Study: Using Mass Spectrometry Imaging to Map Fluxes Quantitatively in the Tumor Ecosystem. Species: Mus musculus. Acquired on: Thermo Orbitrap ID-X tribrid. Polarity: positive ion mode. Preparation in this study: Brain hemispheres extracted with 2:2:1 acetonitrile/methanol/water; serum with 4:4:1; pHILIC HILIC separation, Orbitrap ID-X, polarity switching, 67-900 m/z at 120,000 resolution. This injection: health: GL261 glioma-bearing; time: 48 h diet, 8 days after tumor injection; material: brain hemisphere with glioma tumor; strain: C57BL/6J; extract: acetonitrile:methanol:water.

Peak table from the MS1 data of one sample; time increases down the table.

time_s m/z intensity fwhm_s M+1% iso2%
465 390.061 1.3e4 11 - -
465 371.081 1.3e4 8 - -
465 442.043 1.2e4 10 - -
465 395.077 5.9e3 8 - -
467 170.092 2.9e4 15 - -
467 392.067 2.5e4 11 - -
467 393.071 2.4e4 11 - -
467 173.478 2.0e4 19 - -
467 432.112 1.8e4 13 44 -
467 431.109 1.6e4 13 - -
467 430.105 1.3e4 12 - -
467 394.074 1.3e4 11 - -
467 389.057 1.0e4 11 - -
467 447.060 8.5e3 8 - -
467 427.095 8.2e3 13 - -
467 408.029 7.0e3 8 - -
467 434.119 6.1e3 10 - -
467 464.024 5.9e3 10 - -
467 760.584 4.5e3 34 - -
467 239.135 3.1e3 21 - -
467 129.102 2.7e3 19 - -
467 154.086 2.6e3 11 - -
469 213.073 2.6e4 31 - -
469 95.060 1.7e4 13 - -
469 190.107 1.7e4 23 - -
469 429.102 1.0e4 13 - -
469 115.087 9.7e3 15 - -
469 86.060 9.6e3 15 - -
469 103.075 8.1e3 15 - -
469 142.948 7.4e3 8 - -
469 250.051 6.3e3 29 - -
469 232.140 5.4e3 17 - -
469 428.098 4.5e3 12 - -
469 125.107 4.4e3 114 - -
469 86.096 4.1e3 17 - -
471 220.925 1.1e4 25 - -
471 88.076 9.6e3 11 - -
471 108.084 4.0e3 19 - -
471 96.044 4.0e3 13 - -
471 132.065 3.5e3 25 - -
472 98.984 1.3e4 10 - -
472 124.087 1.2e4 10 - -
472 123.080 7.5e3 49 - -
472 111.055 6.6e3 38 - -
472 157.074 6.5e3 44 - -
472 164.930 6.5e3 19 - -
472 194.988 6.5e3 8 - -
472 289.039 5.1e3 13 - -
472 198.123 4.4e3 29 - -
472 154.123 3.7e3 63 - -
472 278.063 2.9e3 8 - -
474 286.133 7.5e4 10 - -
474 281.116 6.5e4 10 - -
474 261.037 6.3e4 12 - -
474 83.060 4.9e4 52 - -
474 93.045 4.4e4 48 - -
474 280.113 4.4e4 10 - -
474 287.137 4.4e4 10 - -
474 127.073 3.9e4 135 - -
474 243.074 3.3e4 15 - -
474 283.019 2.5e4 12 - -
474 279.110 2.3e4 10 - -
474 158.154 2.3e4 27 - -
474 106.086 1.7e4 13 - -
474 128.953 1.5e4 11 - -
474 265.056 1.4e4 12 - -
474 130.159 1.4e4 8 - -
474 114.091 1.2e4 27 - -
474 277.103 1.2e4 10 - -
474 621.570 1.1e4 13 - -
474 278.106 1.1e4 6 - -
474 305.001 9.9e3 10 - -
474 202.228 9.4e3 97 - -
474 339.014 9.2e3 8 - -
474 151.070 8.6e3 17 - -
474 128.071 7.2e3 21 - -
474 100.076 7.0e3 25 - -
474 665.583 6.5e3 57 - -
474 307.112 5.8e3 8 - -
474 82.053 5.4e3 25 - -
474 171.149 5.2e3 87 - -
474 360.996 5.0e3 10 - -
474 151.096 4.9e3 35 - -
474 242.907 4.8e3 17 - -
474 357.123 4.8e3 19 - -
474 138.066 4.8e3 33 - -
474 178.059 4.4e3 19 - -
474 118.123 3.8e3 21 - -
474 88.058 3.6e3 17 - -
474 147.113 2.8e3 15 - -
474 354.908 2.5e3 13 - -
476 710.221 1.1e4 13 - -
476 153.076 1.1e4 21 - -
476 511.013 1.1e4 13 - -
476 621.318 9.8e3 10 - -
476 116.071 8.9e3 12 - -
476 152.093 8.7e3 19 - -
476 278.125 7.8e3 15 - -
476 148.060 7.5e3 15 - -
476 89.060 7.3e3 17 - -
476 107.081 4.1e3 13 - -
476 507.991 3.6e3 8 - -
476 533.998 3.5e3 8 - -
476 159.113 3.4e3 23 - -
476 277.089 3.2e3 15 - -
476 142.086 2.4e3 19 - -
478 508.003 7.7e4 12 17 13
478 513.020 4.6e4 13 - -
478 514.023 2.7e4 12 - -
478 710.078 1.9e4 19 - -
478 516.030 1.6e4 12 46 -
478 529.985 1.5e4 10 - -
478 529.973 1.2e4 12 - -
478 828.256 7.8e3 17 - -
478 710.365 7.7e3 15 - -
478 536.005 6.8e3 12 - -
478 263.087 6.2e3 8 - -
478 537.009 5.2e3 8 - -
478 535.992 5.1e3 12 - -
478 589.010 5.0e3 13 - -
478 828.757 3.6e3 15 - -
478 172.097 3.0e3 25 - -
480 212.092 4.5e4 12 - -
480 80.049 2.5e4 46 - -
480 515.027 2.5e4 13 - -
480 512.017 1.6e4 12 - -
480 128.954 1.3e4 13 - -
480 535.002 9.4e3 10 - -
480 753.113 6.6e3 10 - -
480 534.989 6.5e3 12 - -
480 754.117 6.0e3 12 - -
480 551.968 5.9e3 8 - -
480 752.110 5.7e3 8 - -
480 828.422 5.1e3 19 - -
480 97.076 3.8e3 54 - -
480 204.089 3.5e3 31 - -
482 242.642 8.3e4 13 36 -
482 234.077 2.9e4 38 - -
482 244.147 2.4e4 13 - -
482 243.645 1.9e4 13 - -
482 138.091 1.8e4 31 - -
482 244.649 1.8e4 13 - -
482 130.159 1.5e4 13 - -
482 103.131 1.2e4 21 - -
482 205.118 1.1e4 10 - -
482 245.150 1.0e4 10 - -
482 755.120 9.3e3 10 61 -
482 87.044 9.0e3 23 - -
482 249.072 8.3e3 12 - -
482 115.087 8.1e3 17 - -
482 749.100 7.2e3 8 68 76
482 72.081 6.3e3 29 - -
482 130.086 5.9e3 63 - -
482 484.277 4.6e3 10 - -
482 744.083 2.5e3 8 - -
484 170.092 2.1e4 10 - -
484 259.042 2.0e4 10 - -
484 152.074 1.8e4 8 - -
484 106.053 7.1e3 46 - -
486 238.038 1.2e4 10 - -
486 828.090 7.3e3 25 68 -
486 827.923 6.2e3 23 - -
486 275.037 5.2e3 8 - -
486 84.081 2.3e3 13 - -
488 153.077 7.0e4 10 - -
488 336.110 5.4e4 8 - -
488 327.080 5.4e4 10 26 20
488 335.107 5.0e4 10 - -
488 152.074 4.4e4 8 - -
488 314.128 4.4e4 10 - -
488 151.071 4.4e4 10 - -
488 334.103 4.4e4 8 - -
488 332.097 4.2e4 8 - -
488 148.061 3.6e4 13 - -
488 313.125 3.5e4 10 - -
488 337.113 3.5e4 8 - -
488 312.121 3.5e4 10 - -
488 305.098 3.5e4 10 17 25
488 315.131 3.3e4 10 - -
488 333.100 3.3e4 10 - -
488 338.117 2.7e4 10 - -
488 331.093 2.6e4 10 - -
488 709.935 2.4e4 25 - -
488 330.090 2.3e4 8 - -
488 311.118 2.2e4 10 - -
488 150.067 2.0e4 8 - -
488 309.111 2.0e4 10 - -
488 135.067 1.7e4 12 - -
488 709.792 1.4e4 21 - -
488 308.108 1.3e4 10 - -
488 211.992 1.3e4 10 - -
488 133.060 1.1e4 8 - -
488 348.071 1.1e4 13 - -
488 351.081 1.0e4 10 - -
488 208.982 1.0e4 8 - -
488 343.054 9.9e3 8 - -
488 353.088 9.4e3 8 - -
488 88.058 9.4e3 8 - -
488 233.974 9.3e3 10 - -
488 352.084 7.2e3 8 - -
